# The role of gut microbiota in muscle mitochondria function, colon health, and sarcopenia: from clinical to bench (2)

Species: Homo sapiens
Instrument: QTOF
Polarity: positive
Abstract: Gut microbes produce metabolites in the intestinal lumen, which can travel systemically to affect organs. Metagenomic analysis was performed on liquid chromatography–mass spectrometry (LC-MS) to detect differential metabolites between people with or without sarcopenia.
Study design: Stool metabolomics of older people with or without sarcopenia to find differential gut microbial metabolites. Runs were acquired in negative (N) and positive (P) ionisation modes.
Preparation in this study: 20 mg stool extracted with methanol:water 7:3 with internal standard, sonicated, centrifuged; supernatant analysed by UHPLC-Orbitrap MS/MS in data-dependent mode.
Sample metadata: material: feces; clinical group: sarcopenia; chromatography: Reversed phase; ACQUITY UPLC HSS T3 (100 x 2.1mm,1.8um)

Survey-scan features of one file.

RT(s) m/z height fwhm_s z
354 249.146 4.8e2 60 -
354 279.157 3.7e2 19 -
354 267.157 3.4e2 11 -
355 305.173 5.9e2 33 -
355 239.164 4.1e2 9 -
355 95.085 4.1e2 21 -
355 547.360 3.2e2 7 -
355 367.208 4.0e2 11 -
356 209.154 6.7e2 64 -
356 213.148 3.1e2 5 -
357 611.343 1.7e3 6 1
357 262.981 2.9e2 10 -
357 633.323 9.1e2 5 -
357 259.144 6.5e2 2 -
357 173.107 4.3e2 2 -
357 295.151 2.7e2 4 -
358 311.221 2.9e2 7 -
358 325.198 1.3e3 4 -
358 341.194 2.4e2 6 -
359 281.173 4.0e2 23 -
359 360.237 3.6e2 19 -
359 187.064 2.8e2 2 -
359 267.196 7.6e2 6 -
359 249.185 5.5e2 4 -
359 347.182 4.0e2 19 -
359 104.993 3.2e2 10 -
360 263.162 5.1e2 19 -
360 300.218 3.9e2 4 -
360 484.243 3.4e2 2 -
360 342.226 2.9e2 8 -
361 130.159 3.6e2 11 -
361 235.131 2.5e2 2 -
362 475.196 3.6e2 4 -
362 298.274 1.2e3 4 -
362 488.336 5.2e2 4 -
363 269.106 1.0e3 4 -
363 310.132 6.7e2 3 -
363 275.123 6.5e2 3 -
363 291.088 4.7e2 2 -
363 594.336 2.9e2 10 -
363 275.175 1.6e3 3 -
363 253.142 6.4e2 5 -
363 185.154 3.3e2 2 -
364 297.158 9.2e2 3 -
364 150.091 3.0e2 2 -
364 470.264 9.8e2 5 1
364 419.324 3.9e2 4 -
364 283.118 3.2e2 2 -
364 235.132 2.4e2 3 -
365 354.264 4.3e2 3 -
365 241.180 4.4e2 20 -
365 438.095 3.9e2 6 -
365 239.163 3.8e2 4 -
365 253.180 2.7e2 3 -
366 312.108 1.1e3 3 -
366 454.352 4.4e2 2 -
366 459.307 3.4e2 3 -
366 262.981 3.1e2 3 -
367 381.311 1.3e3 7 1
367 293.172 2.9e2 6 -
367 300.217 2.9e2 4 -
368 427.266 5.1e2 7 -
368 338.967 2.8e2 5 -
368 476.130 3.6e2 2 -
369 421.306 3.5e2 3 -
369 481.086 4.7e2 3 -
369 354.264 3.5e2 2 -
369 367.209 3.2e2 4 -
370 269.106 3.5e2 2 -
372 302.159 5.3e2 7 -
373 243.099 1.3e3 5 -
373 298.275 1.0e3 4 -
373 222.170 7.1e2 5 -
373 287.134 3.8e2 2 -
373 303.111 1.4e3 4 -
373 283.190 6.2e2 8 -
373 145.123 4.7e2 2 -
373 353.230 3.3e2 2 -
374 89.060 7.5e2 8 -
374 589.301 3.9e2 5 -
375 302.174 1.2e3 3 -
375 300.159 5.3e2 8 -
375 581.249 2.8e2 2 -
376 237.185 1.4e3 3 -
376 339.156 5.4e2 4 -
376 617.333 6.5e2 8 -
376 250.112 4.9e2 3 -
376 360.237 3.1e2 11 -
377 265.179 8.6e2 54 -
378 227.164 3.3e2 3 -
379 130.159 3.4e2 20 -
379 267.196 3.2e2 5 -
380 271.060 3.4e2 2 -
380 353.230 3.4e2 3 -
381 355.154 3.9e2 2 -
381 277.182 6.2e2 3 -
382 230.248 7.8e2 4 -
382 299.165 4.2e2 2 -
383 519.315 2.3e2 4 -
384 465.329 9.3e2 3 -
384 443.347 6.8e2 3 -
384 625.358 2.8e2 8 -
385 591.316 1.2e3 8 1
385 328.248 5.0e2 24 -
385 158.997 4.3e2 59 -
386 295.227 1.1e3 75 -
386 277.106 8.8e2 3 -
386 406.352 8.7e2 3 -
386 241.180 4.5e2 39 -
386 281.173 3.5e2 13 -
386 209.153 3.1e2 15 -
388 303.171 6.7e2 4 -
388 516.269 6.2e2 5 -
388 347.182 2.4e2 4 -
389 442.210 1.0e3 4 -
389 295.145 6.8e2 4 -
389 451.143 5.6e2 2 -
389 353.230 4.8e2 12 -
389 315.170 4.3e2 3 -
390 449.147 1.5e3 3 -
390 471.128 5.5e2 3 -
390 267.196 3.6e2 11 -
390 283.189 3.2e2 5 -
391 492.368 5.6e2 3 -
391 369.133 5.3e2 2 -
391 365.194 2.3e2 2 -
392 263.162 5.7e2 10 -
392 468.368 4.1e2 4 -
392 325.199 2.4e2 2 -
393 302.215 5.9e2 4 -
393 104.993 3.7e2 24 -
394 305.184 5.2e2 2 -
394 223.169 4.8e2 43 -
395 422.242 1.3e3 3 -
395 444.225 8.7e2 3 -
395 180.102 3.7e2 3 -
395 485.252 4.5e2 2 -
396 502.254 5.8e2 3 -
396 508.241 4.2e2 2 -
396 109.101 4.4e2 12 -
397 448.223 1.4e3 4 1
397 95.085 6.4e2 15 -
397 175.148 6.2e2 6 -
397 305.211 2.8e2 2 -
398 444.082 1.4e3 3 -
398 193.159 6.8e2 11 -
398 81.070 5.3e2 57 -
398 446.079 4.7e2 2 -
398 405.311 4.6e2 3 -
398 305.173 3.2e2 3 -
399 211.169 7.3e2 11 -
399 635.340 3.6e2 5 -
399 611.342 1.3e3 6 1
399 283.189 3.1e2 7 -
401 456.367 6.4e2 3 -
401 158.154 5.8e2 2 -
402 369.225 2.5e2 3 -
403 364.095 4.5e2 2 -
403 130.159 3.6e2 26 -
403 625.358 1.4e3 6 1
403 279.157 2.9e2 5 -
404 649.354 1.2e3 5 1
404 450.238 9.8e2 4 -
404 593.332 9.2e2 5 1
404 104.993 3.9e2 23 -
404 267.195 3.6e2 25 -
404 390.299 3.6e2 2 -
404 617.329 3.4e2 2 -
405 256.964 1.3e3 106 -
406 239.162 2.3e2 3 -
406 367.208 2.5e2 6 -
407 265.179 4.6e2 21 -
407 360.237 2.6e2 5 -
408 364.269 3.7e2 24 -
408 89.060 2.9e2 7 -
409 283.190 2.8e2 7 -
409 275.277 2.5e2 4 -
410 338.967 4.5e2 49 -
410 353.230 4.5e2 27 -
410 262.981 4.3e2 52 -
411 349.198 5.8e2 21 -
411 305.172 3.5e2 15 -
412 483.358 7.8e2 4 -
412 347.182 2.6e2 3 -
413 291.229 1.4e3 3 -
413 455.206 3.1e2 2 -
413 559.242 3.4e2 2 -
413 155.070 2.8e2 7 -
414 319.190 4.5e2 3 -
414 461.286 4.4e2 3 -
414 277.179 5.2e2 4 -
415 284.164 9.2e2 3 -
415 157.974 2.5e2 5 -
415 655.275 8.7e2 3 1
415 529.889 3.0e2 6 -
416 293.210 1.0e3 64 -
416 459.282 4.5e2 3 -
416 437.300 4.6e2 3 -
417 251.200 2.9e2 6 -
418 298.274 7.1e2 3 -
